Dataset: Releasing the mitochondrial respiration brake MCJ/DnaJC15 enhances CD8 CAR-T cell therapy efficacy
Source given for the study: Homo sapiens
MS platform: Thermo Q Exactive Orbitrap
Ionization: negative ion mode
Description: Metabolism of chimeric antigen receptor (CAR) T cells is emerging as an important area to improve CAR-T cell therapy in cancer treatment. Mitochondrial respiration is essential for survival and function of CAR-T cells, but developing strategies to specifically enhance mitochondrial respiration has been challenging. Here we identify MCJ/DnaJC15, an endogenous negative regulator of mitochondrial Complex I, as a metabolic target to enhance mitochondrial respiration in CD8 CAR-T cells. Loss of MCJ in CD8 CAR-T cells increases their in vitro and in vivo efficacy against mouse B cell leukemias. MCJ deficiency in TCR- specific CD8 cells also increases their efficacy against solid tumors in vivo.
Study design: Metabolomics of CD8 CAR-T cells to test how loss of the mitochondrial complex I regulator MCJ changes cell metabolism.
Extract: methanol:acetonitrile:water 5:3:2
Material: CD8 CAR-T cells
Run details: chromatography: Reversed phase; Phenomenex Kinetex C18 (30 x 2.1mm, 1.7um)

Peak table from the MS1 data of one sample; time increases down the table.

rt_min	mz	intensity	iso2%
0.34	128.958	1.8e3	-
0.35	106.979	3.8e3	-
0.35	185.081	3.5e3	-
0.35	167.082	2.3e3	-
0.35	85.003	2.0e3	-
0.35	200.954	1.2e3	-
0.36	456.846	2.5e3	-
0.36	269.212	2.3e3	-
0.36	216.919	2.0e3	-
0.37	85.064	4.1e3	-
0.37	204.903	2.7e3	-
0.37	89.027	2.6e3	-
0.37	214.851	2.1e3	-
0.38	281.108	3.7e3	-
0.38	314.905	3.1e3	-
0.38	198.864	2.1e3	-
0.38	201.904	2.1e3	-
0.38	100.924	2.0e3	-
0.38	65.013	2.0e3	-
0.38	174.933	1.8e3	-
0.39	166.014	4.1e3	-
0.39	197.894	3.8e3	-
0.39	683.267	3.4e3	-
0.39	217.853	3.0e3	-
0.39	188.034	2.4e3	-
0.39	75.008	1.8e3	-
0.40	233.093	3.5e3	-
0.40	150.982	3.3e3	-
0.40	97.039	3.2e3	-
0.40	338.989	2.2e3	-
0.40	143.020	2.0e3	-
0.40	140.045	1.6e3	-
0.40	183.102	5.1e3	-
0.40	182.856	3.4e3	-
0.40	179.856	1.7e3	-
0.41	94.979	4.9e3	-
0.41	171.946	3.7e3	-
0.41	505.988	2.3e3	-
0.41	208.848	2.3e3	-
0.41	104.952	1.3e3	-
0.41	167.070	1.3e3	-
0.42	179.859	3.6e3	-
0.42	234.819	2.3e3	-
0.43	212.849	5.1e3	-
0.43	106.040	4.2e3	-
0.43	282.958	2.5e3	-
0.43	203.904	1.4e3	-
0.44	158.892	5.1e3	-
0.44	161.893	5.1e3	-
0.44	69.008	4.0e3	-
0.44	113.034	2.9e3	-
0.44	152.885	2.6e3	-
0.44	161.913	2.3e3	-
0.44	587.145	1.8e3	-
0.44	715.169	1.6e3	-
0.44	89.000	1.4e3	-
0.44	108.019	1.3e3	-
0.44	94.970	1.2e3	-
0.45	801.832	3.9e3	-
0.46	198.905	2.7e3	-
0.46	100.924	2.1e3	-
0.46	190.888	1.7e3	-
0.46	164.894	4.4e3	-
0.46	147.019	1.9e3	-
0.47	182.861	5.1e3	-
0.47	176.858	4.0e3	-
0.47	261.133	3.4e3	-
0.47	210.848	2.9e3	-
0.47	209.849	2.5e3	-
0.48	118.917	2.4e3	-
0.48	180.855	2.2e3	-
0.49	179.034	2.5e3	-
0.49	119.024	1.9e3	-
0.49	213.186	1.9e3	-
0.50	199.097	2.3e3	-
0.50	187.097	2.0e3	-
0.50	109.028	1.5e3	-
0.51	137.071	4.7e3	-
0.51	637.141	3.4e3	-
0.51	125.096	3.3e3	-
0.51	201.113	3.2e3	-
0.51	197.117	3.2e3	-
0.51	79.955	2.9e3	-
0.51	573.129	1.7e3	-
0.51	92.973	3.2e3	-
0.51	163.075	2.5e3	-
0.51	172.039	2.3e3	-
0.51	171.065	2.0e3	-
0.52	153.091	5.1e3	-
0.52	118.029	3.4e3	-
0.52	117.936	2.8e3	-
0.52	87.018	2.8e3	-
0.52	139.039	2.6e3	-
0.53	215.165	4.2e3	-
0.53	187.009	4.1e3	-
0.53	157.011	2.9e3	-
0.53	177.055	2.0e3	-
0.53	105.043	1.9e3	-
0.53	156.066	1.8e3	-
0.54	149.060	5.0e3	-
0.54	155.070	4.7e3	-
0.54	89.940	4.7e3	-
0.54	126.904	2.0e3	-
0.55	82.040	4.7e3	-
0.55	299.026	4.7e3	-
0.55	329.233	3.9e3	-
0.55	162.055	2.5e3	-
0.55	102.018	2.0e3	-
0.56	320.873	3.3e3	-
0.56	283.191	1.7e3	-
0.57	318.876	3.6e3	-
0.57	342.833	3.3e3	-
0.57	91.938	2.6e3	-
0.57	214.874	2.5e3	-
0.57	124.904	2.2e3	-
0.57	158.089	1.8e3	-
0.57	255.196	4.3e3	-
0.57	183.138	3.6e3	-
0.57	141.054	2.4e3	-
0.57	701.154	2.2e3	-
0.57	100.990	1.9e3	-
0.58	128.017	3.0e3	-
0.58	174.886	2.9e3	-
0.59	202.857	4.8e3	-
0.59	183.011	4.7e3	-
0.59	134.888	4.5e3	-
0.59	116.924	4.4e3	-
0.59	419.152	3.1e3	-
0.59	115.928	1.9e3	-
0.59	160.954	1.8e3	-
0.60	143.943	2.9e3	-
0.60	231.869	2.7e3	-
0.60	111.044	2.7e3	-
0.60	112.003	2.2e3	-
0.61	199.850	3.1e3	-
0.61	295.780	2.7e3	-
0.61	147.019	2.6e3	-
0.61	715.169	2.4e3	-
0.61	151.050	2.0e3	-
0.62	213.185	2.9e3	-
0.62	148.042	2.4e3	-
0.62	89.047	1.9e3	-
0.62	115.884	1.9e3	-
0.63	130.080	4.7e3	-
0.63	222.840	4.5e3	-
0.63	306.199	3.9e3	-
0.63	284.877	3.8e3	-
0.63	453.271	2.8e3	-
0.63	186.886	2.0e3	-
0.63	171.065	1.6e3	-
0.63	187.097	4.5e3	-
0.63	190.899	3.0e3	-
0.63	157.011	2.2e3	-
0.63	126.018	1.8e3	-
0.64	210.842	3.9e3	-
0.65	102.936	3.0e3	-
0.65	89.027	2.8e3	-
0.65	121.998	1.8e3	-
0.65	89.046	1.8e3	-
0.66	156.989	4.9e3	-
0.66	341.174	3.5e3	-
0.66	207.865	2.8e3	-
0.66	138.066	1.8e3	-
0.67	141.029	2.7e3	-
0.67	139.050	2.2e3	-
0.68	131.083	4.5e3	-
0.68	150.055	3.9e3	-
0.68	511.359	2.9e3	-
0.68	102.055	2.8e3	-
0.68	481.302	2.6e3	-
0.68	195.138	2.2e3	-
0.68	145.097	2.0e3	-
0.69	118.925	4.2e3	-
0.69	425.185	2.6e3	-
0.69	453.270	2.6e3	-
0.69	185.081	2.5e3	-
0.69	118.931	1.9e3	-
0.69	115.050	1.9e3	-
0.69	111.030	1.9e3	-
0.69	161.099	1.7e3	-
0.69	391.316	1.6e3	-
0.69	125.059	1.6e3	-
0.69	224.027	4.2e3	-
0.69	118.898	3.8e3	-
0.69	221.852	3.1e3	-
0.69	112.054	2.9e3	-
0.69	429.213	2.8e3	-
0.69	168.831	2.7e3	-
0.69	115.932	2.7e3	-
0.69	687.578	2.7e3	-
0.69	219.855	2.7e3	-
0.69	185.092	2.7e3	-
0.69	115.955	2.5e3	-
0.69	822.649	2.4e3	-
0.69	252.928	2.3e3	-
0.69	127.002	2.1e3	-
0.69	445.239	2.1e3	-
0.69	173.828	2.0e3	-
0.69	115.883	1.6e3	-
0.70	142.974	2.7e3	-
